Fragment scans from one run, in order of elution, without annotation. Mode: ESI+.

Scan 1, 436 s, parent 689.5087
[141.167, 44]; [180.142, 36]; [260.165, 39]; [270.184, 45]; [273.168, 39]; [274.170, 30]; [286.174, 60]; [289.166, 30]
[296.222, 45]; [297.155, 34]; [309.275, 33]; [357.159, 26]; [390.197, 44]; [417.307, 29]; [601.494, 28]; [666.488, 36]
[687.529, 29]; [689.518, 999]

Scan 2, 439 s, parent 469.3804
[116.053, 28]; [172.114, 207]; [173.116, 8]; [268.035, 7]; [286.033, 26]; [469.385, 999]

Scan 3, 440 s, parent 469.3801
[116.053, 50]; [172.114, 236]; [173.115, 13]; [286.034, 38]; [467.328, 8]; [469.386, 999]

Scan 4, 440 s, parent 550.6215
[288.192, 8]; [296.331, 19]; [298.346, 116]; [299.350, 18]; [550.627, 999]

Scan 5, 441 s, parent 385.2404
[77.017, 50]; [102.011, 262]; [118.967, 85]; [122.093, 79]; [160.994, 755]; [161.990, 93]; [162.990, 121]; [204.181, 58]
[271.086, 58]; [273.120, 999]; [274.138, 58]; [275.122, 72]; [296.288, 70]; [297.331, 52]; [330.279, 44]; [382.326, 72]
[383.281, 127]

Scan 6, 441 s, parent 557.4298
[144.933, 44]; [161.099, 60]; [284.170, 48]; [288.190, 58]; [289.188, 56]; [300.228, 83]; [302.186, 54]; [373.163, 54]
[446.459, 40]; [467.399, 50]; [472.526, 50]; [480.401, 42]; [517.353, 40]; [554.429, 44]; [554.564, 40]; [555.355, 62]
[555.484, 139]; [557.438, 999]

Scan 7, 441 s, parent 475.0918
[116.052, 297]; [172.115, 999]; [173.119, 95]; [174.110, 50]; [286.033, 47]; [288.035, 110]; [472.103, 39]; [473.103, 127]
[473.342, 32]

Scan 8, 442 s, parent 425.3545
[140.147, 18]; [149.917, 29]; [186.006, 26]; [204.145, 20]; [218.213, 22]; [254.260, 25]; [288.224, 26]; [312.196, 26]
[351.221, 30]; [391.269, 29]; [392.278, 23]; [393.284, 42]; [407.292, 104]; [408.290, 24]; [409.287, 27]; [411.378, 27]
[423.326, 586]; [425.357, 999]

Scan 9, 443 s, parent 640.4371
[99.118, 41]; [125.133, 56]; [196.111, 56]; [218.110, 41]; [258.147, 41]; [260.168, 53]; [283.279, 42]; [284.256, 37]
[286.183, 39]; [298.211, 58]; [311.293, 69]; [335.349, 37]; [436.162, 41]; [472.165, 111]; [474.202, 42]; [575.395, 44]
[638.599, 83]; [640.444, 999]

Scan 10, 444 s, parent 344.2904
[106.083, 9]; [174.092, 8]; [175.062, 9]; [189.147, 8]; [216.138, 16]; [224.797, 12]; [230.157, 17]; [240.229, 24]
[245.216, 11]; [258.191, 13]; [287.227, 20]; [288.224, 10]; [314.249, 43]; [328.265, 160]; [329.272, 122]; [330.279, 56]
[342.277, 10]; [344.295, 999]

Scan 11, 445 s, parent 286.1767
[104.045, 42]; [146.061, 90]; [159.064, 75]; [162.056, 42]; [172.064, 41]; [175.062, 558]; [184.082, 67]; [185.086, 42]
[186.055, 527]; [187.059, 75]; [188.072, 131]; [189.077, 109]; [190.082, 62]; [198.089, 55]; [201.076, 66]; [203.081, 35]
[214.084, 63]; [286.180, 999]

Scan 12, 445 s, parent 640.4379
[130.160, 541]; [172.115, 458]; [186.085, 562]; [197.112, 624]; [260.168, 999]; [283.264, 729]; [299.203, 645]; [311.291, 749]
[365.105, 479]; [411.185, 583]; [419.250, 541]; [471.820, 479]; [474.171, 500]; [475.171, 541]; [503.415, 500]; [583.328, 479]
[584.668, 729]; [638.602, 811]

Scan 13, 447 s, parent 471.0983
[116.052, 260]; [130.152, 77]; [172.113, 999]; [173.118, 248]; [177.169, 69]; [190.053, 65]; [208.077, 62]; [221.019, 62]
[268.030, 84]; [269.064, 65]; [286.034, 116]; [288.036, 144]; [316.219, 58]; [319.195, 67]; [342.236, 58]; [381.321, 62]
[452.415, 65]; [469.377, 245]

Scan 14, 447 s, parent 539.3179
[141.137, 31]; [285.299, 31]; [320.016, 31]; [441.213, 197]; [442.216, 81]; [497.277, 999]; [498.281, 335]; [515.292, 40]
[536.616, 55]; [537.398, 91]; [537.621, 36]

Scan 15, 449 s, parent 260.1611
[119.118, 30]; [146.058, 133]; [147.063, 117]; [148.081, 41]; [158.060, 32]; [159.067, 41]; [160.066, 43]; [174.055, 47]
[175.063, 524]; [176.074, 69]; [184.078, 34]; [186.085, 35]; [188.070, 108]; [196.084, 31]; [202.086, 41]; [216.147, 31]
[258.169, 30]; [260.165, 999]

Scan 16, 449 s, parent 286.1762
[146.059, 141]; [147.067, 90]; [148.069, 42]; [159.067, 142]; [172.073, 53]; [174.052, 117]; [175.062, 785]; [176.069, 58]
[186.056, 657]; [187.058, 171]; [188.068, 135]; [189.074, 69]; [199.122, 56]; [200.074, 119]; [202.086, 64]; [211.135, 46]
[228.106, 45]; [286.180, 999]

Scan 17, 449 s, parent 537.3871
[164.009, 35]; [166.007, 82]; [174.001, 40]; [212.015, 32]; [215.913, 28]; [234.007, 48]; [254.059, 54]; [255.063, 36]
[257.206, 40]; [265.199, 31]; [282.302, 27]; [285.342, 30]; [298.343, 36]; [308.110, 40]; [413.022, 40]; [441.222, 52]
[497.281, 59]; [537.394, 999]

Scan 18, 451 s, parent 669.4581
[173.145, 94]; [178.128, 67]; [227.202, 104]; [231.197, 104]; [233.169, 147]; [260.168, 114]; [263.076, 100]; [283.263, 197]
[311.294, 87]; [315.165, 80]; [366.177, 70]; [497.270, 84]; [554.339, 94]; [555.360, 144]; [609.430, 63]; [622.417, 87]
[644.847, 70]; [669.464, 999]

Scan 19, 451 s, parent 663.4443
[58.089, 34]; [90.063, 35]; [222.994, 36]; [258.096, 44]; [383.140, 294]; [384.142, 140]; [385.152, 47]; [425.328, 35]
[439.203, 426]; [440.198, 123]; [495.268, 999]; [496.268, 383]; [497.285, 85]; [551.326, 671]; [552.331, 270]; [607.392, 299]
[608.397, 155]; [609.367, 37]

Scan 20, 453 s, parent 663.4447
[147.118, 33]; [307.105, 40]; [327.070, 94]; [383.140, 250]; [384.139, 60]; [439.201, 542]; [440.204, 127]; [495.263, 999]
[496.264, 298]; [497.269, 32]; [551.325, 740]; [552.325, 270]; [553.322, 37]; [607.384, 264]; [608.392, 68]; [663.449, 40]

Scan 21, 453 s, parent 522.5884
[71.084, 127]; [270.315, 134]; [296.337, 123]; [297.253, 69]; [520.822, 94]; [522.594, 999]

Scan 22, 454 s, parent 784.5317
[122.095, 999]; [123.097, 174]; [124.087, 132]; [439.197, 44]; [495.274, 69]; [551.306, 34]; [607.393, 33]; [663.452, 68]
[685.361, 36]

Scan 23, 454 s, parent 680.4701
[140.139, 72]; [307.107, 70]; [327.061, 61]; [383.134, 197]; [439.196, 428]; [440.204, 231]; [464.289, 68]; [495.264, 999]
[496.264, 227]; [551.321, 605]; [552.336, 227]; [607.388, 557]; [608.387, 242]; [609.376, 63]; [612.673, 72]; [663.451, 294]
[664.446, 100]; [677.389, 70]

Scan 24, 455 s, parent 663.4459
[251.050, 35]; [307.109, 41]; [327.076, 137]; [383.140, 242]; [384.137, 37]; [439.201, 598]; [440.203, 118]; [495.258, 999]
[496.263, 352]; [497.264, 45]; [551.323, 705]; [552.326, 242]; [553.330, 49]; [607.385, 470]; [608.386, 96]; [663.445, 45]

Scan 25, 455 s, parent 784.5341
[118.114, 67]; [122.097, 999]; [123.096, 141]; [124.083, 138]; [126.097, 47]; [439.206, 44]; [452.796, 45]; [453.800, 39]
[479.393, 42]; [495.257, 134]; [496.264, 47]; [551.263, 37]; [608.625, 34]; [609.396, 42]; [763.001, 49]; [781.493, 40]

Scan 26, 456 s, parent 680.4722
[251.047, 92]; [363.169, 151]; [383.151, 131]; [384.151, 90]; [439.193, 533]; [440.200, 95]; [441.287, 85]; [495.263, 533]
[496.270, 213]; [551.322, 999]; [552.321, 287]; [586.423, 85]; [607.383, 497]; [608.405, 172]; [609.391, 169]; [663.450, 282]
[677.453, 79]; [680.463, 82]

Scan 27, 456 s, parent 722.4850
[383.137, 246]; [384.138, 132]; [439.199, 430]; [440.212, 93]; [495.259, 727]; [496.261, 244]; [497.274, 74]; [551.327, 497]
[552.325, 184]; [553.320, 211]; [607.388, 560]; [608.386, 328]; [663.454, 372]; [664.464, 79]; [685.436, 999]; [686.435, 190]
[697.208, 81]; [703.416, 84]

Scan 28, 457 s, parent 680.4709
[147.121, 105]; [186.076, 111]; [327.080, 144]; [383.145, 192]; [384.145, 138]; [439.203, 696]; [440.198, 105]; [495.265, 915]
[496.270, 501]; [497.258, 93]; [551.325, 999]; [552.336, 342]; [595.770, 105]; [607.393, 888]; [608.391, 276]; [663.443, 372]
[664.462, 222]; [677.427, 123]

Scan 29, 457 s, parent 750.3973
[88.111, 162]; [222.034, 44]; [269.106, 44]; [387.206, 58]; [463.274, 42]; [581.419, 44]; [619.637, 46]; [653.327, 50]
[654.334, 56]; [685.444, 35]; [693.338, 156]; [695.320, 104]; [709.374, 999]; [710.380, 431]; [711.373, 493]; [712.371, 146]
[713.401, 60]

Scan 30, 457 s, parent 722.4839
[383.141, 172]; [384.139, 81]; [439.201, 244]; [440.197, 77]; [495.265, 557]; [496.266, 158]; [551.319, 570]; [552.331, 212]
[553.341, 59]; [581.281, 59]; [607.397, 355]; [608.379, 81]; [663.449, 314]; [664.460, 106]; [665.472, 66]; [685.434, 999]
[686.438, 143]; [703.435, 66]

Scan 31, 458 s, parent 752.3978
[88.108, 104]; [265.199, 55]; [317.046, 37]; [334.043, 42]; [410.228, 38]; [487.186, 40]; [607.370, 42]; [637.294, 49]
[653.307, 38]; [685.435, 40]; [693.343, 139]; [695.363, 41]; [709.378, 999]; [710.387, 375]; [711.378, 634]; [712.127, 37]
[712.382, 328]; [713.397, 81]

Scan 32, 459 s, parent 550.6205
[140.147, 19]; [254.310, 19]; [297.331, 19]; [298.348, 193]; [299.342, 36]; [314.193, 25]; [507.369, 19]; [547.539, 15]
[548.047, 13]; [548.601, 24]; [550.627, 999]

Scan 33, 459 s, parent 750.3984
[88.108, 83]; [147.113, 35]; [227.202, 42]; [503.214, 37]; [653.334, 58]; [685.417, 67]; [693.338, 103]; [694.335, 79]
[709.380, 999]; [710.379, 356]; [711.383, 421]; [712.389, 93]

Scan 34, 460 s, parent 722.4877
[203.135, 34]; [322.151, 33]; [327.078, 64]; [363.168, 42]; [439.197, 130]; [495.262, 251]; [496.261, 51]; [498.250, 37]
[551.327, 192]; [552.322, 63]; [607.390, 182]; [608.409, 92]; [663.458, 42]; [685.433, 999]; [686.440, 95]; [719.456, 32]

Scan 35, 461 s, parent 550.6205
[85.101, 7]; [118.077, 8]; [195.112, 8]; [256.061, 8]; [287.137, 9]; [289.979, 15]; [296.328, 11]; [298.351, 140]
[299.346, 31]; [300.350, 7]; [352.691, 8]; [357.182, 8]; [415.746, 7]; [535.265, 9]; [548.356, 8]; [548.612, 24]
[548.731, 13]; [550.627, 999]

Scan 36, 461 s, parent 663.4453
[147.121, 57]; [327.078, 180]; [383.140, 180]; [384.143, 119]; [385.164, 64]; [439.204, 891]; [439.883, 84]; [440.211, 191]
[441.209, 68]; [450.156, 55]; [495.260, 999]; [496.265, 293]; [551.324, 541]; [552.333, 59]; [553.336, 59]; [607.387, 273]
[608.386, 145]; [609.413, 64]

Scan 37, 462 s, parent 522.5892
[97.066, 19]; [130.159, 22]; [203.126, 18]; [270.312, 136]; [271.327, 19]; [298.350, 81]; [299.358, 18]; [321.134, 29]
[333.146, 17]; [335.139, 23]; [366.205, 24]; [479.325, 22]; [481.370, 16]; [483.347, 24]; [485.429, 22]; [506.551, 20]
[519.312, 25]; [522.595, 999]

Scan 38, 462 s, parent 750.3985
[88.111, 32]; [249.164, 37]; [253.071, 60]; [305.219, 31]; [333.070, 43]; [335.061, 36]; [441.301, 38]; [490.286, 31]
[537.302, 39]; [580.267, 39]; [631.449, 64]; [653.344, 35]; [693.348, 83]; [694.386, 35]; [709.380, 999]; [710.386, 268]
[711.374, 341]; [712.383, 166]

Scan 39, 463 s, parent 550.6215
[296.332, 17]; [297.337, 6]; [298.346, 125]; [299.349, 21]; [301.168, 5]; [313.190, 20]; [454.373, 5]; [501.557, 6]
[548.612, 17]; [550.628, 999]

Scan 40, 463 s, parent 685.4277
[89.062, 39]; [173.157, 25]; [185.190, 26]; [196.111, 32]; [299.073, 40]; [359.185, 25]; [440.205, 23]; [465.280, 24]
[525.285, 29]; [609.386, 41]; [617.498, 30]; [618.522, 24]; [629.370, 23]; [682.456, 29]; [683.481, 44]; [685.436, 999]

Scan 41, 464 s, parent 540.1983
[116.052, 304]; [140.143, 35]; [172.115, 999]; [173.117, 74]; [175.121, 31]; [204.090, 38]; [218.920, 44]; [247.105, 53]
[252.045, 38]; [272.052, 38]; [286.036, 35]; [286.176, 46]; [372.021, 55]; [536.615, 59]; [537.386, 70]; [537.605, 119]
[538.408, 52]; [540.204, 175]

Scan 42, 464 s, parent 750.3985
[116.049, 71]; [174.144, 68]; [217.099, 116]; [218.110, 83]; [260.170, 114]; [288.192, 91]; [315.052, 96]; [346.150, 83]
[483.592, 78]; [525.432, 73]; [580.279, 166]; [581.286, 76]; [585.886, 88]; [693.342, 169]; [709.379, 999]; [710.382, 588]
[711.377, 611]; [712.381, 275]

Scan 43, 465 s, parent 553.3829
[298.345, 157]; [299.347, 51]; [313.181, 499]; [314.180, 64]; [550.627, 999]; [551.630, 505]; [553.386, 58]

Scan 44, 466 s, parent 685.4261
[90.973, 90]; [115.117, 57]; [130.159, 77]; [177.049, 82]; [182.115, 88]; [223.146, 60]; [245.124, 112]; [260.157, 52]
[268.176, 68]; [272.010, 63]; [277.143, 66]; [287.186, 63]; [316.173, 90]; [444.440, 68]; [593.345, 60]; [666.405, 77]
[683.440, 131]; [685.427, 999]

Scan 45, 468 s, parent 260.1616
[92.058, 27]; [118.063, 33]; [146.060, 39]; [147.067, 65]; [159.062, 69]; [160.073, 31]; [162.047, 42]; [173.068, 31]
[174.064, 34]; [175.061, 453]; [176.058, 29]; [186.079, 44]; [187.050, 38]; [188.068, 76]; [200.066, 43]; [235.109, 34]
[258.172, 45]; [260.162, 999]

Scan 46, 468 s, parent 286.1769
[94.025, 70]; [132.055, 77]; [146.058, 160]; [147.063, 72]; [158.055, 142]; [159.058, 88]; [174.051, 115]; [175.062, 816]
[184.081, 102]; [186.054, 617]; [188.066, 405]; [189.072, 156]; [198.088, 102]; [201.077, 79]; [203.089, 72]; [240.226, 122]
[284.201, 81]; [286.179, 999]

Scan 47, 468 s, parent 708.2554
[299.021, 82]; [315.055, 87]; [317.035, 133]; [333.057, 54]; [383.078, 92]; [433.107, 57]; [461.078, 50]; [611.160, 74]
[651.198, 190]; [652.197, 77]; [667.232, 999]; [667.746, 50]; [668.237, 432]; [669.228, 430]; [670.238, 73]; [672.226, 64]
[685.242, 92]; [687.246, 59]

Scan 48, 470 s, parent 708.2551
[299.022, 92]; [315.051, 104]; [317.038, 134]; [333.055, 82]; [343.045, 64]; [383.083, 109]; [401.084, 61]; [415.112, 75]
[433.114, 62]; [651.212, 205]; [652.200, 70]; [653.202, 126]; [667.234, 999]; [668.234, 413]; [669.229, 461]; [670.224, 95]
[671.205, 109]; [688.234, 94]

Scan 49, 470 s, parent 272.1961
[118.070, 84]; [144.075, 105]; [156.090, 56]; [159.066, 198]; [172.070, 61]; [173.081, 77]; [175.064, 135]; [184.074, 230]
[185.085, 105]; [186.084, 56]; [188.072, 56]; [198.097, 56]; [239.173, 49]; [244.157, 63]; [270.184, 249]; [270.309, 107]
[272.198, 999]

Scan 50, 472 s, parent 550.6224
[286.174, 10]; [296.325, 7]; [298.346, 105]; [299.351, 25]; [548.618, 7]; [550.629, 999]

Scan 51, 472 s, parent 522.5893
[245.095, 24]; [246.074, 24]; [270.316, 112]; [271.314, 20]; [272.331, 27]; [286.183, 78]; [287.187, 23]; [296.332, 39]
[297.342, 20]; [298.356, 59]; [342.260, 26]; [369.184, 21]; [447.335, 19]; [478.322, 19]; [479.340, 21]; [483.359, 41]
[521.002, 31]; [522.596, 999]

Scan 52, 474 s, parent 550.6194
[288.193, 7]; [296.324, 12]; [298.346, 109]; [299.351, 22]; [548.607, 5]; [550.626, 999]

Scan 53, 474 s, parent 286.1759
[133.056, 61]; [146.060, 191]; [147.065, 122]; [158.065, 65]; [159.068, 63]; [162.061, 65]; [175.061, 777]; [176.068, 178]
[186.055, 820]; [188.073, 206]; [189.074, 118]; [200.068, 134]; [201.084, 55]; [202.087, 84]; [203.091, 88]; [284.170, 69]
[284.326, 67]; [286.179, 999]

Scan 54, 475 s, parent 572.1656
[116.057, 170]; [125.055, 117]; [172.116, 999]; [187.113, 121]; [209.998, 124]; [250.181, 102]; [258.025, 113]; [268.021, 102]
[271.875, 151]; [285.020, 121]; [286.029, 162]; [287.031, 185]; [287.198, 106]; [320.006, 117]; [343.300, 128]; [483.286, 121]
[509.384, 94]; [529.434, 117]

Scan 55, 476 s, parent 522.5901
[130.167, 20]; [158.040, 33]; [210.191, 20]; [212.099, 20]; [237.079, 27]; [269.299, 26]; [270.319, 91]; [272.326, 17]
[296.321, 19]; [298.345, 108]; [299.346, 35]; [335.256, 22]; [468.421, 26]; [479.396, 19]; [483.346, 34]; [519.430, 17]
[522.596, 999]

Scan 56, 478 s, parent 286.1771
[146.060, 132]; [147.068, 252]; [158.067, 61]; [159.061, 172]; [160.061, 75]; [174.062, 82]; [175.062, 920]; [176.064, 145]
[184.062, 110]; [186.055, 999]; [187.057, 237]; [188.070, 299]; [189.072, 92]; [190.079, 85]; [200.080, 90]; [201.085, 68]
[240.229, 157]; [286.177, 816]

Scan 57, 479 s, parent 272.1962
[158.064, 98]; [159.068, 440]; [160.070, 151]; [161.067, 74]; [168.082, 98]; [172.079, 162]; [173.077, 67]; [176.075, 81]
[178.912, 91]; [184.070, 341]; [185.080, 306]; [188.072, 130]; [189.122, 91]; [226.117, 84]; [240.229, 91]; [270.184, 408]
[270.320, 106]; [272.200, 999]

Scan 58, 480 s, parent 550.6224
[296.329, 7]; [298.347, 132]; [299.351, 22]; [548.613, 11]; [550.628, 999]

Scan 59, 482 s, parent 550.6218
[286.183, 8]; [296.332, 15]; [298.346, 122]; [299.348, 30]; [548.606, 9]; [550.628, 999]

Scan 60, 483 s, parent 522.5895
[215.173, 28]; [260.158, 30]; [268.317, 22]; [270.318, 137]; [271.322, 25]; [296.321, 70]; [298.350, 98]; [474.288, 25]
[481.378, 27]; [483.362, 30]; [518.369, 24]; [520.272, 21]; [520.469, 20]; [522.596, 999]

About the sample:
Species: Pseudomonas aeruginosa
Mass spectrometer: microTOF LC
Extract: ethyl acetate/methanol
Genotype: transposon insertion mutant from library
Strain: PA14
Project: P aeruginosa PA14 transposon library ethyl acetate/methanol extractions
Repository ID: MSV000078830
